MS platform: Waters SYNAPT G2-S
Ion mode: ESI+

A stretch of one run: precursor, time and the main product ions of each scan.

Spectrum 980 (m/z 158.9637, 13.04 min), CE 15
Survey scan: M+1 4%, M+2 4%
156.084  999 | 115.057  888 | 116.895  814 | 142.064  740 | 121.087  592 | 147.077  592 | 105.046  518 | 143.076  518

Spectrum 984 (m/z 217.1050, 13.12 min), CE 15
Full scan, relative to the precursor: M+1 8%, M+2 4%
213.047  999 | 134.008  874 | 217.105  774 | 151.173  724 | 121.139  662 | 188.042  624 | 114.108  583 | 102.903  524 | 121.893  512 | 118.084  462 | 191.243  450 | 142.159  412 | 152.822  412 | 169.181  412 | 212.123  400 | 126.120  398 | 111.845  385 | 129.869  375 | 103.948  374 | 120.046  362 | 157.809  362 | 164.973  362

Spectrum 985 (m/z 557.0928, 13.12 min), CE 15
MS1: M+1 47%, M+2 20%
557.094  999 | 218.924  455 | 469.180  455 | 216.919  419 | 216.846  348 | 366.144  348 | 381.412  330 | 440.904  321 | 470.324  321 | 339.208  303 | 368.268  303 | 158.968  294 | 285.035  285 | 323.041  285 | 219.058  277 | 423.133  268 | 325.190  259 | 270.984  250 | 411.300  250 | 540.755  250 | 259.192  241 | 108.016  232

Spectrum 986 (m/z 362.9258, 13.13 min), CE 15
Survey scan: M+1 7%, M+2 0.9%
135.045  999 | 224.861  754 | 134.059  603 | 280.084  603 | 288.216  584 | 256.232  471 | 238.119  452 | 166.872  434 | 302.217  377 | 100.129  358 | 183.102  320 | 158.964  317 | 311.223  283 | 184.884  264

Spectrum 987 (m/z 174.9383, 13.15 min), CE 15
136.021  999 | 144.078  736 | 137.105  444 | 132.080  347 | 143.062  333 | 161.101  305 | 101.117  278 | 109.090  264 | 130.068  264 | 160.086  236 | 142.068  222 | 132.055  208 | 115.056  194

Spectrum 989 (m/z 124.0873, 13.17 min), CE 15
115.000  999 | 124.085  624 | 106.922  448 | 109.098  448 | 116.852  437 | 107.982  291 | 105.950  260 | 109.038  229 | 111.952  219 | 120.011  194 | 109.126  156 | 110.883  156 | 113.024  156 | 118.963  156 | 114.013  146

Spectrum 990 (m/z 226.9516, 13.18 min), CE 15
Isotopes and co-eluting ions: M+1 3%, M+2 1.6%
148.086  999 | 201.036  610 | 214.120  467 | 147.003  428 | 121.074  376 | 156.868  324 | 173.108  285 | 212.102  285 | 107.075  246 | 213.111  246 | 159.103  221 | 189.113  195 | 196.129  195 | 193.138  193 | 156.070  192 | 219.240  182

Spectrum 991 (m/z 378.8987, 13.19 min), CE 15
370.805  999 | 301.129  853 | 166.080  828 | 106.950  824 | 133.103  609 | 209.078  585 | 319.691  536 | 285.196  512 | 128.957  390 | 175.820  390 | 337.107  390 | 164.825  366 | 180.120  366 | 257.039  366 | 314.988  366 | 322.231  341

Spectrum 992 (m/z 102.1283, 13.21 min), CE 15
102.130  999

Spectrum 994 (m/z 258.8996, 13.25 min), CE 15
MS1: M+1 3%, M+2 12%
135.101  999 | 189.090  792 | 179.119  689 | 185.081  648

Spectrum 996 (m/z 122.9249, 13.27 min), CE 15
121.090  999

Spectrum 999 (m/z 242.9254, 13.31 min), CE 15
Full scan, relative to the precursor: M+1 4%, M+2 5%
142.016  999 | 182.153  689 | 148.114  643 | 160.024  620 | 183.036  562 | 132.827  528 | 151.896  471 | 137.982  448 | 173.130  448 | 130.887  413 | 146.811  413 | 181.052  413 | 185.789  413 | 145.849  402 | 236.265  402 | 155.034  390 | 127.152  379 | 160.871  379 | 181.825  379 | 197.870  379 | 122.853  368 | 161.840  356

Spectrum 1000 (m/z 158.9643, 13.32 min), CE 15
143.061  999 | 116.051  841 | 143.876  657 | 131.073  578 | 148.058  552

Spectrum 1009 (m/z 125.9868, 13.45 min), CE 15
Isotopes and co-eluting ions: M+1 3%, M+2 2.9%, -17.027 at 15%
117.815  999 | 118.118  999 | 108.438  916 | 122.533  713 | 124.280  666 | 111.384  416 | 121.800  416 | 113.489  389

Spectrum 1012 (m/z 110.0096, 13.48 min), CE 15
103.949  999

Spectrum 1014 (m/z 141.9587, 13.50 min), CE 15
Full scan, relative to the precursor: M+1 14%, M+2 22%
127.152  999 | 129.174  895 | 102.052  624 | 140.142  583 | 117.885  562 | 138.853  437 | 128.147  312

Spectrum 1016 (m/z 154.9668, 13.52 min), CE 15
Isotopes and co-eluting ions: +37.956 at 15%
107.630  999 | 107.615  411

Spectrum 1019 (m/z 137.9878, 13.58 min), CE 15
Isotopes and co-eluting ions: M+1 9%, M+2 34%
129.951  999 | 123.024  767 | 106.975  642 | 129.049  571 | 135.057  553 | 121.146  427 | 125.011  250

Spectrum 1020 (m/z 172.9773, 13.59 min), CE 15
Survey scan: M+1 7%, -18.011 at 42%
133.061  999 | 153.577  571 | 160.206  401 | 112.111  399 | 139.199  195

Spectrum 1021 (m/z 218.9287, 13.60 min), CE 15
114.973  999 | 191.072  729 | 165.941  621 | 176.122  513 | 120.954  482 | 216.119  459 | 129.925  405

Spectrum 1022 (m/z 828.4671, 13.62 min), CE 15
780.723  999 | 523.100  721 | 457.676  694 | 595.477  638 | 468.243  583 | 549.643  527 | 242.741  444 | 434.776  416 | 525.118  416 | 658.682  416 | 491.720  389 | 548.702  389

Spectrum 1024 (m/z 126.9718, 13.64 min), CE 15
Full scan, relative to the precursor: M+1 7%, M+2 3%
114.543  999 | 109.559  607 | 112.092  585 | 111.960  568 | 105.985  548 | 102.611  310

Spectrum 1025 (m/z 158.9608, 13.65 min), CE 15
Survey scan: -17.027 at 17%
119.160  999 | 143.051  245

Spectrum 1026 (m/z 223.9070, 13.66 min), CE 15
141.961  999 | 101.939  745 | 152.865  725 | 169.943  644 | 100.936  564 | 134.069  423 | 148.941  362 | 133.970  342 | 138.966  300 | 117.934  282 | 141.956  190

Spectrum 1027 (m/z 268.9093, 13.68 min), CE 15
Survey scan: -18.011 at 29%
115.153  999 | 219.171  278 | 129.071  194 | 229.862  194 | 169.886  189 | 132.906  179 | 231.918  134 | 185.015  104 | 128.987  89 | 173.869  89 | 144.864  85 | 153.861  75

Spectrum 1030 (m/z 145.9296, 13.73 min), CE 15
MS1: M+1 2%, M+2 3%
103.053  999

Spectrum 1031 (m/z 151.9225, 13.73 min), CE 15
113.965  999 | 107.637  359

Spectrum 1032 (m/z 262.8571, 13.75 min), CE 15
151.922  999 | 133.910  676 | 132.904  617 | 182.889  384 | 107.087  368 | 151.864  216 | 134.910  200 | 141.961  200 | 133.914  179 | 150.917  168 | 182.908  144 | 207.941  144 | 176.028  134 | 134.975  128 | 152.921  120 | 169.939  120 | 217.104  120

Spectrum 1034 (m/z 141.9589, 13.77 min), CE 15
110.772  999 | 121.373  888 | 131.119  721 | 106.587  610 | 135.279  610 | 112.706  582 | 100.247  527 | 127.932  500 | 119.575  444 | 103.711  416

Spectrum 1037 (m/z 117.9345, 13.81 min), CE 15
118.084  999

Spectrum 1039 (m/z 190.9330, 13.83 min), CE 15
116.123  999 | 110.010  740 | 174.080  684 | 185.787  684 | 186.860  574 | 181.119  500 | 121.970  444 | 105.009  389 | 133.128  351 | 168.014  351 | 142.170  278 | 168.895  278 | 181.820  278

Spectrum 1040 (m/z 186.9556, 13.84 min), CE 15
162.006  999 | 123.950  860 | 140.141  638 | 171.100  638 | 130.964  527 | 130.063  416

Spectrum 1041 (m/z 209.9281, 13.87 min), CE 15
113.963  999 | 101.939  571 | 126.091  571 | 130.944  500 | 104.940  403 | 170.097  321 | 131.900  285 | 100.933  263

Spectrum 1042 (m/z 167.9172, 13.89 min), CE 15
112.956  999 | 111.464  702 | 115.994  340 | 152.065  318

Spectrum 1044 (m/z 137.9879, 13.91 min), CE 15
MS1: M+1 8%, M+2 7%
127.903  999 | 108.130  666 | 131.889  666 | 111.044  611 | 130.978  472 | 111.959  416

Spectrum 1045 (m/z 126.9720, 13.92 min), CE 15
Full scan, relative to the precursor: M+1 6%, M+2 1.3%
107.206  999 | 122.546  340

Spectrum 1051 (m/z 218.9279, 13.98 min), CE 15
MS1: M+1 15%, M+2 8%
155.958  999 | 164.111  928 | 209.876  809 | 136.932  619 | 207.861  619 | 130.927  571 | 207.213  428

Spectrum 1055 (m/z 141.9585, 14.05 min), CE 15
101.959  999

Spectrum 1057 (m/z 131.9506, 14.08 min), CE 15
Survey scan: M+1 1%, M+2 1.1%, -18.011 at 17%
124.962  999

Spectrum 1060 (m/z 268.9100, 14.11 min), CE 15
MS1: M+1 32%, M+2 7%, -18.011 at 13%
165.071  999 | 166.934  768 | 242.734  615 | 136.063  563 | 161.982  563 | 164.938  512 | 151.923  503 | 149.907  487 | 124.956  461 | 187.875  461 | 148.922  435 | 150.919  410 | 169.977  410 | 205.857  410

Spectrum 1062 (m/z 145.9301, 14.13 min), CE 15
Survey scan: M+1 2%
145.103  999

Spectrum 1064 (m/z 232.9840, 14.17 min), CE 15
143.897  999 | 132.903  991 | 133.915  973 | 120.953  920 | 115.968  683 | 162.065  631 | 151.923  552 | 149.906  500 | 167.914  447 | 131.165  394 | 134.919  394 | 214.859  394 | 135.042  368 | 150.911  368

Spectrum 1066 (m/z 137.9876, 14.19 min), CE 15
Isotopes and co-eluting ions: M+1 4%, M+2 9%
103.833  999 | 130.999  970 | 131.327  965 | 128.126  852 | 107.240  794 | 121.294  794 | 125.539  705 | 114.257  617 | 109.310  558 | 134.515  441 | 134.669  411

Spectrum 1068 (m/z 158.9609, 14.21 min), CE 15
136.494  999 | 117.061  879 | 138.459  477 | 132.972  418 | 143.702  388 | 110.669  343

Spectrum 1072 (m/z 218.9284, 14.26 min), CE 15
149.171  999 | 149.910  999 | 127.055  942 | 187.867  942 | 118.919  828 | 120.952  799 | 187.112  740 | 189.868  714 | 202.846  685

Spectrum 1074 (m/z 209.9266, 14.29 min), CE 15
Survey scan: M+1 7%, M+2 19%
100.934  999 | 194.904  734 | 151.041  671 | 147.995  609 | 113.964  421 | 111.969  390 | 143.897  359 | 130.942  353 | 141.867  328 | 101.939  297

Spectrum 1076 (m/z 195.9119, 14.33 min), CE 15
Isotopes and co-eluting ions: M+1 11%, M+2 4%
150.090  999 | 140.043  323 | 155.973  292 | 126.973  259 | 169.906  259

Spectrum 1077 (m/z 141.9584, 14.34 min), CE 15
124.889  999

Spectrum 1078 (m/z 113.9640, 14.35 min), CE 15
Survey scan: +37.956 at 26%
114.067  999

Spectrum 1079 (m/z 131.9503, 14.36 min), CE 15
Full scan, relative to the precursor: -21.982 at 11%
118.960  999

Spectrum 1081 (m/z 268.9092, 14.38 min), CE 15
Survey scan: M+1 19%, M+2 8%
205.260  999 | 214.198  899 | 261.724  849 | 104.048  816 | 132.904  816 | 189.949  716 | 198.919  682 | 146.981  599 | 133.913  500 | 100.061  466 | 113.891  466 | 120.909  400 | 140.991  400 | 123.843  366 | 186.088  366 | 219.975  316 | 134.903  300 | 139.981  296 | 211.918  266 | 258.722  266 | 172.935  250 | 180.818  250

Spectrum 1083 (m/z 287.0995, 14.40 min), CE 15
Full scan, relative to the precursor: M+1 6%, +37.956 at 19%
224.831  999 | 160.004  682 | 149.930  533 | 162.058  483 | 124.955  466 | 161.009  416 | 156.943  366 | 132.902  350 | 172.861  333 | 198.928  329 | 137.046  300 | 230.150  283 | 246.814  282 | 158.892  266

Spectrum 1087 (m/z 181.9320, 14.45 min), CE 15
168.055  999 | 149.827  804 | 159.807  779 | 150.831  658

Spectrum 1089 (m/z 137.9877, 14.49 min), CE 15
113.898  999 | 123.883  555 | 103.136  462 | 101.862  386

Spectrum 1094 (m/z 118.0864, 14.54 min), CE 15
101.276  999 | 110.423  342 | 118.086  272 | 112.757  254

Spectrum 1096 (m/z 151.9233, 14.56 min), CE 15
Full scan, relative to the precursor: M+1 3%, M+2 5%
119.724  999

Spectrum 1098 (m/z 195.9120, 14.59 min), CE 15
164.150  999 | 138.966  902 | 143.054  798 | 193.113  741 | 150.116  670 | 100.077  644 | 178.063  644 | 153.088  612 | 161.202  516

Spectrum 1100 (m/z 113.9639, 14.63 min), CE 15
114.064  999

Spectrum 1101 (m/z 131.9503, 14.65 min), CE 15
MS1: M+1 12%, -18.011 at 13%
106.064  999 | 117.056  490

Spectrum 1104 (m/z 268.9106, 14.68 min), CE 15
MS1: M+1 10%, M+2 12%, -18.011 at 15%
151.921  999 | 113.968  818 | 110.975  772 | 196.816  680 | 209.116  613 | 130.914  590 | 229.834  590 | 133.917  568 | 251.939  568 | 158.887  545 | 120.956  543 | 168.053  431 | 249.856  431 | 247.821  385 | 119.854  363 | 136.932  363 | 149.906  363 | 143.054  340 | 248.821  340 | 164.830  318 | 174.901  318 | 251.105  318

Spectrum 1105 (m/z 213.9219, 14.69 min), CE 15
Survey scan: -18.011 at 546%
101.940  999 | 158.826  852 | 125.961  823 | 144.084  764 | 126.996  705 | 165.980  617 | 113.964  441 | 195.070  411

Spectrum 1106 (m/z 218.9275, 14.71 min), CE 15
176.186  999 | 161.990  620 | 132.902  344 | 134.908  333 | 129.068  302 | 184.149  268 | 109.077  257

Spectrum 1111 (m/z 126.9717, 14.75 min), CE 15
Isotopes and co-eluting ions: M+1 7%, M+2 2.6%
113.159  999 | 116.687  673 | 109.707  543 | 123.904  538 | 119.566  500 | 118.061  478 | 118.445  326
